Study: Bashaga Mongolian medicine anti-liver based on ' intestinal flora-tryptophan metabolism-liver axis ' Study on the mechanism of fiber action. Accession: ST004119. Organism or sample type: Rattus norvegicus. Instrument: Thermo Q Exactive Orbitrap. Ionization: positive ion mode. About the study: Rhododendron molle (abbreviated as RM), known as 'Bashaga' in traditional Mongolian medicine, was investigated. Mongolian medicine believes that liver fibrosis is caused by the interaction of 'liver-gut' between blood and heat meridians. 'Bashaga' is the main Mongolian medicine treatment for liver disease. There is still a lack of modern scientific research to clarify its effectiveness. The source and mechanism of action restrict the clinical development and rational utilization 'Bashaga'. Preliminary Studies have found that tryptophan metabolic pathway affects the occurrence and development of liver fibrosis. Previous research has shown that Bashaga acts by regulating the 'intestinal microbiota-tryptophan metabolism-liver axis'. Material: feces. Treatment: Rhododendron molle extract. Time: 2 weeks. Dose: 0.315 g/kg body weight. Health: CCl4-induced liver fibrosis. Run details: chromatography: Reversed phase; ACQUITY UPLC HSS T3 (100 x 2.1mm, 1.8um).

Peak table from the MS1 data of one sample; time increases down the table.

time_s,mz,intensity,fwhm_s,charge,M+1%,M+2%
582,467.3133,5.7e5,11,-,-,-
582,501.3392,5.1e5,17,-,-,-
582,597.4125,4.8e5,9,-,-,-
582,520.3829,4.5e5,11,1,45,-
582,200.2246,2.8e5,30,-,-,-
582,596.4310,2.8e5,11,-,-,-
584,466.3293,2.3e6,9,1,26,-
584,383.3307,1.4e6,11,-,-,-
584,381.3513,1.2e6,63,1,33,-
584,595.3964,1.0e6,9,-,-,-
584,737.5027,7.9e5,9,1,39,-
584,319.2478,6.0e5,9,-,-,-
584,781.5295,5.4e5,9,-,-,-
584,221.1899,5.2e5,13,-,-,-
584,233.1898,4.8e5,9,-,-,-
584,484.3523,4.7e5,9,-,-,-
584,365.3204,4.5e5,11,-,-,-
584,358.2950,3.9e5,24,-,-,-
584,130.1640,3.5e5,37,-,-,-
584,387.2891,3.3e5,7,-,-,-
584,229.1948,3.1e5,15,-,-,-
584,715.5189,3.0e5,9,-,-,-
584,205.1588,2.6e5,9,-,-,-
584,221.1536,2.5e5,22,-,-,-
584,505.3893,2.1e5,15,-,-,-
586,420.3105,2.2e6,13,1,28,-
586,501.3552,1.9e6,9,1,29,-
586,499.3236,1.5e6,11,-,-,-
586,354.3002,1.2e6,9,-,-,-
586,429.3732,9.9e5,37,-,-,-
586,405.3513,9.7e5,17,1,36,-
586,336.2742,9.6e5,9,-,-,-
586,461.3626,7.1e5,20,1,37,-
586,341.2299,5.7e5,9,-,-,-
586,293.2108,5.5e5,33,-,-,-
586,411.2897,4.8e5,9,-,-,-
586,368.4250,3.4e5,39,-,-,-
586,671.4929,2.3e5,17,-,-,-
586,573.4506,2.2e5,20,-,-,-
586,689.4000,2.1e5,100,-,-,-
586,508.3550,2.0e5,15,-,-,-
586,286.9062,1.9e5,30,-,-,-
589,693.4754,7.4e5,13,-,-,-
589,341.3048,6.8e5,17,-,-,-
589,391.2839,2.5e5,17,-,-,-
589,133.5301,2.3e5,37,-,-,-
591,429.3362,2.0e6,11,1,37,-
591,469.3289,1.6e6,11,1,33,-
591,397.3426,1.4e6,9,-,-,-
591,451.3180,1.2e6,11,1,29,-
591,314.3052,8.7e5,9,-,-,-
591,397.3102,8.0e5,17,1,25,-
591,255.2317,7.7e5,15,-,-,-
591,237.2212,7.5e5,11,-,-,-
591,702.4984,3.1e5,9,-,-,-
593,391.3205,2.1e6,11,1,25,-
593,481.3288,1.2e6,15,-,-,-
593,490.3618,1.0e6,9,-,-,-
593,269.2476,9.4e5,9,-,-,-
593,649.4484,7.2e5,11,-,-,-
593,388.2223,5.4e5,24,-,-,-
593,219.2107,5.1e5,9,-,-,-
593,284.9107,4.9e5,97,-,-,-
593,583.4413,3.7e5,11,-,-,-
593,627.4659,3.2e5,9,-,-,-
593,473.3261,2.2e5,13,-,-,-
595,307.2631,1.7e6,9,-,-,-
595,501.3916,1.7e6,11,-,-,-
595,480.3210,1.5e6,9,-,-,-
595,413.3415,1.1e6,15,1,28,-
595,369.3153,1.1e6,11,-,-,-
595,373.3101,9.6e5,30,-,-,-
595,417.3364,8.6e5,17,1,31,-
595,605.4226,8.6e5,13,1,28,-
595,367.3361,6.2e5,22,-,-,-
595,658.4725,5.1e5,17,-,-,-
595,336.3258,4.0e5,9,-,-,-
595,235.1329,2.7e5,52,-,-,-
595,336.2378,2.5e5,43,-,-,-
597,411.3622,2.0e6,17,-,-,-
597,426.2740,1.3e6,9,1,28,-
597,393.3511,1.2e6,13,1,35,-
597,387.2892,1.1e6,9,-,-,-
597,441.2617,8.2e5,9,-,-,-
597,561.3971,8.0e5,11,-,-,-
597,435.3465,5.5e5,17,-,-,-
600,437.3624,2.1e6,26,1,33,-
600,399.3258,1.8e6,13,1,26,-
600,614.4467,1.0e6,11,-,-,-
600,517.3706,1.0e6,11,-,-,-
600,389.3051,8.1e5,9,-,-,-
600,419.3518,7.9e5,26,1,26,-
600,550.3870,5.6e5,13,1,36,-
600,228.2323,3.9e5,13,-,-,-
600,430.3761,3.7e5,33,-,-,-
600,415.2839,3.6e5,11,-,-,-
600,689.1183,3.4e5,13,-,-,-
600,443.3160,3.1e5,7,-,-,-
600,459.3835,2.8e5,19,-,-,-
600,200.2528,2.4e5,39,-,-,-
